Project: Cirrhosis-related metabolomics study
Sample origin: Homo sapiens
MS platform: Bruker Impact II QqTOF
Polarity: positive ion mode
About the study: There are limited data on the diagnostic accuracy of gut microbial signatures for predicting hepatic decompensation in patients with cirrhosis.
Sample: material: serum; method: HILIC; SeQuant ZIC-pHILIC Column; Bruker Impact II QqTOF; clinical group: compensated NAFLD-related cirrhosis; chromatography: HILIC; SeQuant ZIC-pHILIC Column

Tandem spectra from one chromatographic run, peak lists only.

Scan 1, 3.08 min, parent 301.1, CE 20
mz:283.2 ab:5634; mz:255.1 ab:9999; mz:243.2 ab:6220; mz:113.1 ab:7319; mz:89.1 ab:7690

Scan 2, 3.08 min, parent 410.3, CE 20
mz:410.3 ab:1240; mz:359.2 ab:1340; mz:358.3 ab:2846; mz:357.3 ab:9999; mz:141.1 ab:1803; mz:131.1 ab:1240; mz:95.1 ab:1654; mz:93.1 ab:1295; mz:81.0 ab:1140

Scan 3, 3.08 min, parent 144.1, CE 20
mz:126.1 ab:9999; mz:69.0 ab:4216

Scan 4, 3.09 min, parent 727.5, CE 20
mz:191.1 ab:2479; mz:177.1 ab:1598; mz:159.1 ab:1341; mz:147.1 ab:4289; mz:133.1 ab:5717; mz:103.1 ab:5532; mz:101.1 ab:1601; mz:101.1 ab:1428; mz:89.1 ab:9999; mz:87.1 ab:1968

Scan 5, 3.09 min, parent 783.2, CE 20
mz:357.3 ab:4292; mz:191.1 ab:2854; mz:177.1 ab:3449; mz:147.1 ab:5195; mz:133.1 ab:8647; mz:103.1 ab:7299; mz:101.1 ab:2430; mz:101.1 ab:2297; mz:89.1 ab:9999; mz:87.1 ab:2883

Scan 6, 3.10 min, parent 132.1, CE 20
mz:86.1 ab:9999

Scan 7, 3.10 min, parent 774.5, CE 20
mz:191.1 ab:2536; mz:177.1 ab:2367; mz:147.1 ab:2844; mz:133.1 ab:5239; mz:103.1 ab:4370; mz:101.1 ab:1865; mz:101.1 ab:2196; mz:89.1 ab:9999; mz:87.1 ab:1810; mz:73.0 ab:1717

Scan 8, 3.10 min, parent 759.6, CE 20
mz:759.5 ab:2054; mz:301.1 ab:3149; mz:191.1 ab:2610; mz:147.1 ab:2951; mz:133.1 ab:6747; mz:117.1 ab:1943; mz:103.1 ab:5151; mz:101.1 ab:2949; mz:101.1 ab:3259; mz:89.1 ab:9999

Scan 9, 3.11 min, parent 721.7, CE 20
mz:333.2 ab:1841; mz:177.1 ab:2014; mz:147.1 ab:4274; mz:133.1 ab:6103; mz:103.1 ab:5468; mz:101.1 ab:2073; mz:101.1 ab:1948; mz:89.1 ab:9999; mz:87.1 ab:1981; mz:87.0 ab:1659

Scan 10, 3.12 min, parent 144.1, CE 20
mz:126.1 ab:9999; mz:69.0 ab:2422

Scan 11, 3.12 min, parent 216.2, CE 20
mz:198.2 ab:9999; mz:170.2 ab:4689; mz:135.1 ab:5707; mz:97.1 ab:5761; mz:93.1 ab:5478; mz:81.1 ab:5068; mz:69.1 ab:9901

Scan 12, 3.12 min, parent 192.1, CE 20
mz:133.1 ab:1772; mz:129.1 ab:1616; mz:128.1 ab:9999; mz:89.1 ab:6030

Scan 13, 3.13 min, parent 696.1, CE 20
mz:301.1 ab:3091; mz:235.2 ab:1894; mz:191.1 ab:3635; mz:177.1 ab:2732; mz:147.1 ab:3603; mz:133.1 ab:4680; mz:103.1 ab:4782; mz:89.1 ab:9999; mz:87.1 ab:1677; mz:87.0 ab:2121

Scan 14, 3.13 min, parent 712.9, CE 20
mz:301.1 ab:2036; mz:191.1 ab:2571; mz:177.1 ab:1994; mz:147.1 ab:2510; mz:133.1 ab:6552; mz:103.1 ab:4846; mz:101.1 ab:2008; mz:89.1 ab:9999; mz:87.1 ab:2456; mz:87.0 ab:2126

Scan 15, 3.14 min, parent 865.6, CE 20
mz:865.4 ab:3542; mz:603.5 ab:5991; mz:159.1 ab:3425; mz:147.1 ab:4926; mz:133.1 ab:8222; mz:103.1 ab:4633; mz:101.1 ab:3366; mz:89.1 ab:9999

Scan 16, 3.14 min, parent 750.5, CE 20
mz:748.5 ab:2250; mz:205.1 ab:1979; mz:191.1 ab:2263; mz:177.1 ab:2334; mz:147.1 ab:5312; mz:133.1 ab:6474; mz:103.1 ab:4563; mz:101.1 ab:2063; mz:89.1 ab:9999; mz:87.1 ab:2066

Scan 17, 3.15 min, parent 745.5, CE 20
mz:191.1 ab:2680; mz:177.1 ab:1987; mz:161.1 ab:1494; mz:147.1 ab:3908; mz:133.1 ab:6562; mz:103.1 ab:4455; mz:101.1 ab:1813; mz:89.1 ab:9999; mz:87.1 ab:2229; mz:87.0 ab:1631

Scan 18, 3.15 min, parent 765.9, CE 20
mz:333.2 ab:3073; mz:191.1 ab:2590; mz:177.1 ab:2370; mz:147.1 ab:4892; mz:133.1 ab:8246; mz:103.1 ab:4858; mz:101.1 ab:2466; mz:89.1 ab:9999; mz:87.1 ab:2165; mz:87.0 ab:2815

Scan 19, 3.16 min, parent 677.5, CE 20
mz:663.5 ab:5869; mz:607.4 ab:1617; mz:191.1 ab:1927; mz:177.1 ab:1942; mz:147.1 ab:3459; mz:133.1 ab:6948; mz:103.1 ab:3684; mz:101.1 ab:1539; mz:89.1 ab:9999; mz:87.0 ab:1651

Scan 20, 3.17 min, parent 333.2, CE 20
mz:333.2 ab:9999; mz:315.1 ab:2013; mz:301.1 ab:8193; mz:283.1 ab:5483; mz:255.1 ab:6489; mz:241.1 ab:4094; mz:219.1 ab:1649; mz:136.1 ab:1416; mz:99.1 ab:1420; mz:91.1 ab:1686

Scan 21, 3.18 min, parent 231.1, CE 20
mz:85.0 ab:9999

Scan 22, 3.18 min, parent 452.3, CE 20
mz:419.3 ab:1312; mz:418.3 ab:1243; mz:417.2 ab:4538; mz:339.3 ab:1900; mz:338.3 ab:2286; mz:337.3 ab:9999; mz:263.2 ab:3374; mz:173.0 ab:1426; mz:155.0 ab:4038; mz:99.0 ab:1554

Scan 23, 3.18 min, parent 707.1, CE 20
mz:235.2 ab:2297; mz:191.1 ab:2920; mz:177.1 ab:3278; mz:147.1 ab:4777; mz:133.1 ab:9154; mz:115.1 ab:2329; mz:103.1 ab:7006; mz:101.1 ab:2968; mz:101.1 ab:2563; mz:89.1 ab:9999

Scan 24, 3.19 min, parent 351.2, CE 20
mz:351.2 ab:9999; mz:333.2 ab:3403; mz:151.1 ab:6054; mz:121.1 ab:3879; mz:109.1 ab:4011; mz:107.1 ab:6869; mz:99.1 ab:9838; mz:87.0 ab:3610; mz:81.1 ab:3110; mz:71.1 ab:8847

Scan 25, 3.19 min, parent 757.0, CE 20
mz:301.1 ab:1592; mz:191.1 ab:1942; mz:177.1 ab:2722; mz:147.1 ab:3589; mz:133.1 ab:6284; mz:115.1 ab:1748; mz:103.1 ab:5283; mz:89.1 ab:9999; mz:87.1 ab:2407; mz:87.0 ab:2084

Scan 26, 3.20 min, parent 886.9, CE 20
mz:886.6 ab:2394; mz:628.6 ab:4816; mz:627.5 ab:7695; mz:626.5 ab:5429; mz:625.5 ab:9999; mz:147.1 ab:2246; mz:133.1 ab:6132; mz:103.1 ab:3879; mz:89.1 ab:3676

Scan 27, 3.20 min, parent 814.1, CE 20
mz:333.2 ab:2842; mz:191.1 ab:3195; mz:177.1 ab:2595; mz:147.1 ab:6147; mz:145.1 ab:2729; mz:133.1 ab:7133; mz:103.1 ab:4711; mz:101.1 ab:2873; mz:101.1 ab:2612; mz:89.1 ab:9999

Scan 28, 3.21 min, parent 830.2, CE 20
mz:828.6 ab:2822; mz:828.6 ab:2822; mz:417.2 ab:3957; mz:191.1 ab:2961; mz:177.1 ab:3130; mz:147.1 ab:5600; mz:133.1 ab:7641; mz:115.1 ab:3054; mz:103.1 ab:5952; mz:89.1 ab:9999

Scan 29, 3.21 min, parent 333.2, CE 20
mz:333.2 ab:9999; mz:315.1 ab:1778; mz:301.1 ab:1736; mz:283.1 ab:1230; mz:255.1 ab:1540; mz:216.1 ab:1019; mz:190.1 ab:1573; mz:174.1 ab:1372; mz:138.1 ab:1036; mz:136.1 ab:1218

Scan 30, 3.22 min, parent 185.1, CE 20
mz:126.1 ab:9999; mz:98.1 ab:3567

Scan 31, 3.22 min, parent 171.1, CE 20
mz:153.1 ab:7895; mz:135.1 ab:5883; mz:114.1 ab:4316; mz:107.1 ab:9999; mz:97.1 ab:5668; mz:95.1 ab:4960; mz:93.1 ab:7265; mz:79.1 ab:6205; mz:67.1 ab:5507

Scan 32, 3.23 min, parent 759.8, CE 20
mz:759.5 ab:2295; mz:301.1 ab:2517; mz:205.1 ab:1919; mz:191.1 ab:2424; mz:177.1 ab:2837; mz:147.1 ab:4731; mz:133.1 ab:7963; mz:103.1 ab:4770; mz:89.1 ab:9999; mz:87.1 ab:2090

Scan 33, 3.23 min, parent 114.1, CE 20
mz:114.1 ab:9999; mz:114.1 ab:1886; mz:79.1 ab:1975; mz:70.1 ab:1926

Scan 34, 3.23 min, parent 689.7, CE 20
mz:333.1 ab:2859; mz:301.1 ab:1902; mz:191.1 ab:2834; mz:177.1 ab:2416; mz:147.1 ab:4262; mz:133.1 ab:7016; mz:103.1 ab:4907; mz:101.1 ab:2507; mz:89.1 ab:9999; mz:87.1 ab:2285

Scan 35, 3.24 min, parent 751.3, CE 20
mz:333.2 ab:2595; mz:315.1 ab:2512; mz:191.1 ab:3471; mz:177.1 ab:2081; mz:147.1 ab:3584; mz:133.1 ab:7118; mz:103.1 ab:5947; mz:101.1 ab:2189; mz:101.1 ab:1865; mz:89.1 ab:9999

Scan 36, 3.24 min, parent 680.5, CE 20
mz:664.5 ab:3398; mz:663.5 ab:7504; mz:205.1 ab:1815; mz:191.1 ab:2580; mz:147.1 ab:3903; mz:133.1 ab:6918; mz:103.1 ab:4226; mz:101.1 ab:2242; mz:89.1 ab:9999; mz:87.0 ab:1897

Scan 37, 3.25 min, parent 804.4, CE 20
mz:393.3 ab:2375; mz:333.2 ab:2395; mz:191.1 ab:2539; mz:177.1 ab:2863; mz:147.1 ab:4516; mz:133.1 ab:7402; mz:103.1 ab:4570; mz:101.1 ab:1903; mz:89.1 ab:9999; mz:87.1 ab:2375

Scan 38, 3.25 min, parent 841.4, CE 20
mz:333.2 ab:3906; mz:191.1 ab:3891; mz:177.1 ab:2885; mz:147.1 ab:5165; mz:133.1 ab:6508; mz:115.1 ab:2849; mz:103.1 ab:7748; mz:89.1 ab:9999; mz:87.1 ab:2492

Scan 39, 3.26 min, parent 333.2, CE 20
mz:333.2 ab:9999; mz:315.1 ab:1970; mz:231.1 ab:1038; mz:216.1 ab:1076; mz:215.1 ab:854; mz:190.1 ab:1103; mz:174.1 ab:1319; mz:162.1 ab:812; mz:138.1 ab:972; mz:136.1 ab:1450

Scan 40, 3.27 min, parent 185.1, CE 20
mz:185.1 ab:797; mz:143.1 ab:1045; mz:127.1 ab:584; mz:126.1 ab:9999; mz:125.1 ab:1030; mz:100.1 ab:460; mz:98.1 ab:4455; mz:70.1 ab:406

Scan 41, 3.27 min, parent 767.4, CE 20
mz:334.2 ab:1795; mz:333.2 ab:9999; mz:191.1 ab:1065; mz:177.1 ab:613; mz:147.1 ab:1188; mz:133.1 ab:1800; mz:115.1 ab:630; mz:103.1 ab:1582; mz:101.1 ab:831; mz:89.1 ab:2788

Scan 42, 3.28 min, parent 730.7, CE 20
mz:333.1 ab:3642; mz:191.1 ab:2361; mz:161.1 ab:1898; mz:159.1 ab:2032; mz:147.1 ab:4255; mz:133.1 ab:9345; mz:103.1 ab:7216; mz:101.1 ab:1921; mz:89.1 ab:9999; mz:87.1 ab:2232

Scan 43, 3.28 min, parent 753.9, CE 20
mz:333.2 ab:3381; mz:191.1 ab:2315; mz:177.1 ab:2695; mz:147.1 ab:4860; mz:145.1 ab:2573; mz:133.1 ab:8730; mz:103.1 ab:6269; mz:101.1 ab:2202; mz:89.1 ab:9999; mz:87.1 ab:2202

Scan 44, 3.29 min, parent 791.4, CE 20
mz:334.2 ab:1875; mz:333.2 ab:9999; mz:191.1 ab:1393; mz:177.1 ab:1031; mz:147.1 ab:1667; mz:133.1 ab:2524; mz:117.1 ab:851; mz:103.1 ab:1839; mz:101.1 ab:993; mz:89.1 ab:3320

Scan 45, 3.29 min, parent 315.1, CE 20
mz:315.2 ab:3420; mz:315.1 ab:9999; mz:297.1 ab:1924; mz:287.1 ab:2092; mz:269.1 ab:3347; mz:227.1 ab:1918; mz:129.1 ab:1969; mz:115.0 ab:1839; mz:91.1 ab:2295; mz:87.0 ab:2148

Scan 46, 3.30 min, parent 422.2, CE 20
mz:388.2 ab:2649; mz:387.2 ab:9999; mz:385.2 ab:2102; mz:369.2 ab:3645; mz:258.2 ab:1743; mz:257.2 ab:7509; mz:171.1 ab:2033; mz:171.1 ab:2081; mz:131.0 ab:1572; mz:125.1 ab:2073

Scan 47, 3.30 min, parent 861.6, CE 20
mz:603.5 ab:4785; mz:601.5 ab:4541; mz:333.2 ab:5395; mz:191.1 ab:3938; mz:147.1 ab:4968; mz:145.1 ab:2741; mz:133.1 ab:5761; mz:103.1 ab:5307; mz:89.1 ab:9999; mz:87.1 ab:3613

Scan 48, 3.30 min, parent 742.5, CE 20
mz:334.2 ab:1883; mz:333.2 ab:9999; mz:191.1 ab:965; mz:177.1 ab:1334; mz:147.1 ab:1824; mz:145.1 ab:913; mz:133.1 ab:2724; mz:103.1 ab:2333; mz:89.1 ab:4711; mz:87.1 ab:1346

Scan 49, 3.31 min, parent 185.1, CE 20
mz:185.1 ab:882; mz:143.1 ab:1177; mz:127.1 ab:870; mz:126.1 ab:9999; mz:125.1 ab:1047; mz:100.1 ab:784; mz:98.1 ab:3313; mz:70.1 ab:498

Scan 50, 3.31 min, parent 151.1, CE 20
mz:89.1 ab:9999

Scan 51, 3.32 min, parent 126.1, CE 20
mz:126.1 ab:9999; mz:98.1 ab:8930; mz:70.1 ab:4631

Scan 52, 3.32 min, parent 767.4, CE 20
mz:334.2 ab:1874; mz:333.2 ab:9999; mz:191.1 ab:557; mz:177.1 ab:455; mz:159.1 ab:443; mz:147.1 ab:842; mz:133.1 ab:1260; mz:103.1 ab:922; mz:101.1 ab:508; mz:89.1 ab:1808

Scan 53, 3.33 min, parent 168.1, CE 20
mz:151.1 ab:2522; mz:133.1 ab:632; mz:107.1 ab:545; mz:107.1 ab:627; mz:89.1 ab:9999

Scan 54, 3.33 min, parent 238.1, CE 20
mz:238.1 ab:9691; mz:134.1 ab:9999; mz:107.1 ab:3244; mz:88.0 ab:4653

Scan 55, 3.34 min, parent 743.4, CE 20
mz:334.2 ab:1968; mz:333.2 ab:9999; mz:191.1 ab:784; mz:177.1 ab:979; mz:147.1 ab:1631; mz:133.1 ab:2329; mz:103.1 ab:2215; mz:101.1 ab:706; mz:89.1 ab:3037; mz:87.0 ab:676

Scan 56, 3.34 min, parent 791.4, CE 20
mz:334.2 ab:1905; mz:333.2 ab:9999; mz:191.1 ab:934; mz:177.1 ab:1080; mz:147.1 ab:1146; mz:133.1 ab:2077; mz:103.1 ab:1205; mz:89.1 ab:3134; mz:87.1 ab:991; mz:87.0 ab:545

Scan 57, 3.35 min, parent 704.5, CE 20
mz:334.2 ab:2553; mz:333.2 ab:8319; mz:177.1 ab:2383; mz:147.1 ab:4043; mz:133.1 ab:6108; mz:115.1 ab:2066; mz:103.1 ab:4772; mz:101.1 ab:2306; mz:89.1 ab:9999; mz:87.0 ab:2152

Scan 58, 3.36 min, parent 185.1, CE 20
mz:185.1 ab:868; mz:143.1 ab:1197; mz:127.1 ab:806; mz:126.1 ab:9999; mz:125.1 ab:1476; mz:100.1 ab:564; mz:99.1 ab:245; mz:98.1 ab:3606; mz:70.1 ab:314

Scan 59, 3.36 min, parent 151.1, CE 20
mz:89.1 ab:9999

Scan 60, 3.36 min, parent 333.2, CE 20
mz:333.2 ab:9999; mz:315.1 ab:2291; mz:231.1 ab:1184; mz:216.1 ab:1174; mz:215.1 ab:1197; mz:190.1 ab:1677; mz:174.1 ab:1800; mz:162.1 ab:1226; mz:136.1 ab:1931; mz:96.0 ab:981

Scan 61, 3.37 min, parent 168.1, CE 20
mz:151.1 ab:2507; mz:133.1 ab:694; mz:107.1 ab:509; mz:90.1 ab:501; mz:89.1 ab:9999; mz:79.1 ab:286

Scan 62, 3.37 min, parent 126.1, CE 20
mz:126.1 ab:9999; mz:98.1 ab:5839; mz:70.1 ab:1896

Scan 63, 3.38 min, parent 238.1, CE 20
mz:238.1 ab:9237; mz:151.1 ab:1399; mz:146.1 ab:1210; mz:145.1 ab:1732; mz:134.1 ab:9999; mz:119.1 ab:2296; mz:107.1 ab:3244; mz:88.0 ab:2575; mz:86.0 ab:1509; mz:70.0 ab:1241

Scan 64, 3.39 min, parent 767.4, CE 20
mz:335.2 ab:467; mz:334.2 ab:2024; mz:333.2 ab:9999; mz:191.1 ab:373; mz:177.1 ab:412; mz:147.1 ab:572; mz:133.1 ab:1153; mz:103.1 ab:621; mz:89.1 ab:1199; mz:87.1 ab:348

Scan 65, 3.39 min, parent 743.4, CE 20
mz:334.2 ab:1959; mz:333.2 ab:9999; mz:191.1 ab:853; mz:177.1 ab:594; mz:147.1 ab:1111; mz:133.1 ab:2058; mz:103.1 ab:1706; mz:101.1 ab:455; mz:89.1 ab:2673; mz:87.1 ab:594

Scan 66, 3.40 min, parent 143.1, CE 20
mz:126.1 ab:9999; mz:98.1 ab:6894

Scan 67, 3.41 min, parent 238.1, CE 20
mz:238.1 ab:9003; mz:192.1 ab:2062; mz:151.1 ab:1507; mz:146.1 ab:1296; mz:135.1 ab:1450; mz:134.1 ab:9999; mz:119.1 ab:3051; mz:107.1 ab:3154; mz:88.0 ab:3977; mz:86.0 ab:1572

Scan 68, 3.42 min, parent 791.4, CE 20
mz:791.4 ab:453; mz:334.2 ab:2135; mz:333.2 ab:9999; mz:191.1 ab:621; mz:147.1 ab:875; mz:133.1 ab:1249; mz:103.1 ab:1030; mz:89.1 ab:1848; mz:87.1 ab:495; mz:87.0 ab:534

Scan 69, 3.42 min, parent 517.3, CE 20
mz:464.3 ab:995; mz:334.2 ab:1750; mz:333.2 ab:9999; mz:186.1 ab:959; mz:185.1 ab:8896

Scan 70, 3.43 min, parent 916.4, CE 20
mz:585.3 ab:796; mz:584.3 ab:3064; mz:583.3 ab:9999; mz:333.2 ab:3315; mz:147.1 ab:764; mz:133.1 ab:792; mz:103.1 ab:760; mz:89.1 ab:1135

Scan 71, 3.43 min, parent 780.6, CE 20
mz:334.2 ab:2597; mz:333.2 ab:9999; mz:191.1 ab:1760; mz:177.1 ab:1609; mz:147.1 ab:2397; mz:133.1 ab:3093; mz:103.1 ab:2323; mz:89.1 ab:5639; mz:87.1 ab:1128; mz:87.0 ab:1128

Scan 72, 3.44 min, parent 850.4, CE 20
mz:577.5 ab:3850; mz:576.5 ab:4668; mz:575.5 ab:9999; mz:334.2 ab:2678; mz:333.2 ab:8456; mz:185.1 ab:3310; mz:147.1 ab:4043; mz:133.1 ab:5488; mz:103.1 ab:5668; mz:89.1 ab:9521

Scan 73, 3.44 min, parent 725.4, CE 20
mz:334.2 ab:2519; mz:333.2 ab:9999; mz:191.1 ab:1035; mz:177.1 ab:980; mz:147.1 ab:1225; mz:145.1 ab:717; mz:133.1 ab:2367; mz:103.1 ab:2610; mz:101.1 ab:722; mz:89.1 ab:4394

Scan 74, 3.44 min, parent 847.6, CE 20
mz:575.5 ab:4040; mz:333.2 ab:9999; mz:191.1 ab:2441; mz:185.1 ab:4265; mz:177.1 ab:3877; mz:147.1 ab:3427; mz:133.1 ab:5908; mz:129.1 ab:2312; mz:103.1 ab:5512; mz:89.1 ab:6752

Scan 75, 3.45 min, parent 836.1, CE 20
mz:333.2 ab:9872; mz:238.1 ab:2761; mz:177.1 ab:2893; mz:159.1 ab:2514; mz:147.1 ab:4597; mz:145.1 ab:2474; mz:133.1 ab:9999; mz:117.1 ab:3381; mz:103.1 ab:6025; mz:89.1 ab:8949

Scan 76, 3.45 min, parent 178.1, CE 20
mz:114.1 ab:9999; mz:100.1 ab:1554

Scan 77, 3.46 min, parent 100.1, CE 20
mz:100.1 ab:9999

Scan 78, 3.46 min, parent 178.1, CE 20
mz:114.1 ab:9999; mz:100.1 ab:5039

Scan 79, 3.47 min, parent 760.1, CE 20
mz:333.2 ab:2861; mz:191.1 ab:2490; mz:177.1 ab:2534; mz:147.1 ab:3786; mz:133.1 ab:5151; mz:103.1 ab:4558; mz:101.1 ab:1379; mz:101.1 ab:1434; mz:89.1 ab:9999; mz:87.0 ab:1557

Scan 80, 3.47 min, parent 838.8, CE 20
mz:333.2 ab:5825; mz:191.1 ab:4138; mz:177.1 ab:4582; mz:147.1 ab:6572; mz:145.1 ab:4035; mz:133.1 ab:8959; mz:103.1 ab:5903; mz:101.1 ab:3032; mz:101.1 ab:3091; mz:89.1 ab:9999

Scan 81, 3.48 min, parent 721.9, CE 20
mz:334.2 ab:1256; mz:333.2 ab:9999; mz:238.1 ab:870; mz:147.1 ab:2280; mz:133.1 ab:3208; mz:131.1 ab:931; mz:103.1 ab:3134; mz:89.1 ab:5908; mz:87.1 ab:1088; mz:87.0 ab:1271

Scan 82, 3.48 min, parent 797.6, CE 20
mz:334.2 ab:2282; mz:333.1 ab:9999; mz:191.1 ab:2910; mz:177.1 ab:2795; mz:147.1 ab:4379; mz:133.1 ab:8749; mz:103.1 ab:4963; mz:101.1 ab:1842; mz:89.1 ab:7738; mz:87.1 ab:2583

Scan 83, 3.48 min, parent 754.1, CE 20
mz:333.2 ab:5507; mz:191.1 ab:4033; mz:177.1 ab:3415; mz:147.1 ab:3808; mz:133.1 ab:7909; mz:115.1 ab:2297; mz:103.1 ab:7895; mz:101.1 ab:1952; mz:89.1 ab:9999; mz:87.1 ab:1952

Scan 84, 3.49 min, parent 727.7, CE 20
mz:334.2 ab:2234; mz:333.2 ab:9999; mz:191.1 ab:1058; mz:177.1 ab:1639; mz:147.1 ab:2041; mz:133.1 ab:3510; mz:117.1 ab:1107; mz:103.1 ab:2900; mz:101.1 ab:836; mz:89.1 ab:4958

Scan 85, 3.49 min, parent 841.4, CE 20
mz:333.2 ab:9999; mz:191.1 ab:4018; mz:177.1 ab:3005; mz:159.1 ab:3525; mz:147.1 ab:6767; mz:133.1 ab:6752; mz:103.1 ab:6552; mz:101.1 ab:3803; mz:89.1 ab:9872; mz:87.1 ab:3239

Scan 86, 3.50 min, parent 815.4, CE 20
mz:334.2 ab:1932; mz:333.2 ab:9999; mz:238.1 ab:784; mz:191.1 ab:1255; mz:177.1 ab:878; mz:147.1 ab:1749; mz:133.1 ab:3200; mz:103.1 ab:1853; mz:89.1 ab:3188; mz:87.1 ab:965

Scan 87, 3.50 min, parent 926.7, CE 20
mz:583.3 ab:757; mz:334.2 ab:1936; mz:333.2 ab:9999; mz:147.1 ab:862; mz:133.1 ab:876; mz:103.1 ab:829; mz:89.1 ab:1324

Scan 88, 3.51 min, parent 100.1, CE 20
mz:100.1 ab:9999

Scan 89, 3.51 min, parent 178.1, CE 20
mz:114.1 ab:9999; mz:100.1 ab:5175; mz:71.1 ab:934

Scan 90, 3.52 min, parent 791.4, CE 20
mz:334.2 ab:1859; mz:333.2 ab:9999; mz:191.1 ab:521; mz:177.1 ab:457; mz:159.1 ab:472; mz:147.1 ab:1027; mz:145.1 ab:448; mz:133.1 ab:1390; mz:103.1 ab:1021; mz:89.1 ab:1682

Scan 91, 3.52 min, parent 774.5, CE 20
mz:334.2 ab:1981; mz:333.2 ab:6874; mz:191.1 ab:1974; mz:177.1 ab:2296; mz:147.1 ab:2785; mz:145.1 ab:2033; mz:133.1 ab:6752; mz:115.1 ab:1958; mz:103.1 ab:5371; mz:89.1 ab:9999

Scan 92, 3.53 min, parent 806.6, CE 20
mz:333.2 ab:5439; mz:205.2 ab:2313; mz:191.1 ab:2746; mz:147.1 ab:3620; mz:133.1 ab:9076; mz:129.1 ab:2206; mz:103.1 ab:5297; mz:89.1 ab:9999; mz:87.1 ab:2776; mz:87.0 ab:2049

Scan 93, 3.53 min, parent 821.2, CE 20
mz:583.3 ab:2551; mz:334.2 ab:3503; mz:333.2 ab:9999; mz:191.1 ab:3310; mz:159.1 ab:2285; mz:147.1 ab:5327; mz:133.1 ab:8207; mz:103.1 ab:5371; mz:89.1 ab:6767; mz:87.0 ab:2311

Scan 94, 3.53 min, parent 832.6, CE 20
mz:333.2 ab:7890; mz:238.1 ab:3759; mz:191.1 ab:2842; mz:177.1 ab:2303; mz:147.1 ab:2976; mz:133.1 ab:7216; mz:131.1 ab:2392; mz:103.1 ab:5258; mz:89.1 ab:9999; mz:87.1 ab:2541

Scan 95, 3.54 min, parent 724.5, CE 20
mz:334.2 ab:1629; mz:333.2 ab:9999; mz:177.1 ab:1456; mz:147.1 ab:2129; mz:133.1 ab:2568; mz:103.1 ab:3093; mz:101.1 ab:1307; mz:89.1 ab:5414; mz:87.1 ab:1332; mz:87.0 ab:1250

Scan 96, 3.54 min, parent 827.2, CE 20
mz:333.2 ab:5795; mz:191.1 ab:2137; mz:177.1 ab:2374; mz:147.1 ab:4433; mz:133.1 ab:5732; mz:103.1 ab:3567; mz:101.1 ab:2364; mz:101.1 ab:2137; mz:89.1 ab:9999; mz:87.0 ab:2073

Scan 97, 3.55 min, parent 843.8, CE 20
mz:333.2 ab:8900; mz:191.1 ab:3396; mz:177.1 ab:2158; mz:147.1 ab:3686; mz:133.1 ab:6171; mz:131.1 ab:2093; mz:103.1 ab:4299; mz:101.1 ab:2287; mz:89.1 ab:9999; mz:87.1 ab:2180

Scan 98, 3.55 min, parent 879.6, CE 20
mz:605.6 ab:1780; mz:604.5 ab:4130; mz:603.5 ab:9999; mz:601.5 ab:3244; mz:599.5 ab:2186; mz:333.2 ab:3620; mz:147.1 ab:1991; mz:133.1 ab:3401; mz:103.1 ab:3230; mz:89.1 ab:3864

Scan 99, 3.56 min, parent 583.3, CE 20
mz:583.3 ab:9999; mz:581.2 ab:2741; mz:538.3 ab:141; mz:537.3 ab:165; mz:522.2 ab:130; mz:298.1 ab:134; mz:297.1 ab:615; mz:296.1 ab:179; mz:295.1 ab:701; mz:253.1 ab:197

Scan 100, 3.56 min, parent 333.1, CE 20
mz:333.2 ab:9999; mz:315.1 ab:2243; mz:216.1 ab:1200; mz:215.1 ab:1080; mz:191.1 ab:1167; mz:190.1 ab:1396; mz:174.1 ab:1988; mz:162.1 ab:1043; mz:138.1 ab:1119; mz:136.1 ab:1538
